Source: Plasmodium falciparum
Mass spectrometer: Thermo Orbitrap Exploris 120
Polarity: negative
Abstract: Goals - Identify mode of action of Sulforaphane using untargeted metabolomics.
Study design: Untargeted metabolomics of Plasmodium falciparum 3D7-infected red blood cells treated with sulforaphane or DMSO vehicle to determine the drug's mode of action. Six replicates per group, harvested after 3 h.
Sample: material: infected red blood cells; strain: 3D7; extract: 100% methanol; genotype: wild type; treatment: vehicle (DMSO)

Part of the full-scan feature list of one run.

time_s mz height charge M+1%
1103 295.803 1.2e5 - -
1103 467.661 1.0e5 - -
1103 403.662 9.6e4 - -
1103 563.596 8.3e4 - -
1103 241.156 8.2e4 - -
1103 616.372 7.0e4 - -
1103 517.333 6.1e4 - -
1104 301.767 5.5e5 - -
1104 305.763 5.1e5 - -
1104 745.513 4.5e5 1 57
1104 794.555 2.1e5 1 59
1104 310.733 1.5e5 - -
1104 570.267 1.3e5 - -
1104 535.290 1.3e5 - -
1104 481.631 9.9e4 - -
1104 668.430 9.6e4 - -
1104 316.726 8.3e4 - -
1104 871.655 7.4e4 - -
1104 93.020 6.6e4 - -
1104 819.559 5.9e4 - -
1105 198.865 4.6e5 - -
1105 846.587 2.2e5 1 52
1105 463.665 1.5e5 - -
1105 298.796 1.2e5 - -
1105 587.201 1.2e5 1 29
1105 585.204 1.2e5 - -
1105 483.629 1.1e5 - -
1105 396.694 1.1e5 - -
1105 274.801 1.1e5 - -
1105 728.560 8.1e4 - -
1105 223.860 5.8e4 - -
1106 312.731 2.5e5 - -
1106 132.868 2.0e5 - -
1106 298.761 1.4e5 - -
1106 465.663 1.4e5 - -
1106 401.663 8.8e4 - -
1106 136.863 5.8e4 - -
1107 381.700 2.0e5 - -
1107 474.628 1.6e5 - -
1107 472.630 1.6e5 - -
1107 387.694 1.6e5 - -
1107 278.797 6.5e4 - -
1107 470.632 6.1e4 - -
1107 292.767 6.4e5 - -
1107 383.698 4.5e5 - -
1107 207.830 2.7e5 - -
1107 563.561 6.7e4 - -
1108 296.763 6.0e5 - -
1108 821.575 4.4e5 - -
1108 849.606 4.4e5 - -
1108 385.696 3.3e5 - -
1108 107.934 3.0e5 - -
1108 476.627 1.3e5 - -
1108 276.799 1.1e5 - -
1108 729.563 6.2e4 - -
1109 848.658 1.3e5 - -
1109 307.761 1.3e5 - -
1109 715.471 9.1e4 - -
1109 93.021 8.2e4 - -
1109 1012.767 6.0e4 - -
1110 134.865 1.0e5 - -
1110 123.045 6.3e4 - -
1111 185.868 6.7e4 - -
1112 873.671 5.7e5 - -
1115 823.591 1.1e5 - -
1115 901.702 7.6e4 - -
1116 93.034 1.6e5 - -
1118 874.674 3.3e5 - -
1121 985.750 8.2e4 - -
1126 724.988 6.2e4 - -
1128 199.090 1.0e5 - -
1129 646.615 6.9e4 1 45
1129 724.486 7.6e4 - -
1130 1011.763 8.1e4 - -
1131 850.611 1.4e5 - -
1131 93.020 6.7e4 - -
1136 1039.795 7.7e4 - -
1137 1013.779 1.5e5 1 68
1137 725.996 8.6e4 - -
1138 861.671 8.9e4 - -
1140 130.931 4.1e5 - -
1140 738.502 9.9e4 - -
1141 725.494 1.0e5 - -
1142 777.454 1.9e5 1 46
1142 448.230 1.5e5 - -
1142 648.630 5.9e4 - -
1143 100.946 5.9e5 - -
1145 726.501 6.8e4 - -
1145 779.450 6.2e4 - -
1148 739.004 1.2e5 - -
1148 451.312 5.9e4 - -
1156 93.021 8.5e4 - -
1164 740.011 6.0e4 - -
1171 93.020 7.9e4 - -
1186 93.020 8.6e4 - -
1189 451.349 5.9e4 - -
1191 93.020 6.7e4 - -
1201 451.349 6.3e4 - -
1214 93.020 9.5e4 - -
1220 451.350 6.8e4 - -
1232 93.020 7.9e4 - -
1239 93.020 7.0e4 - -
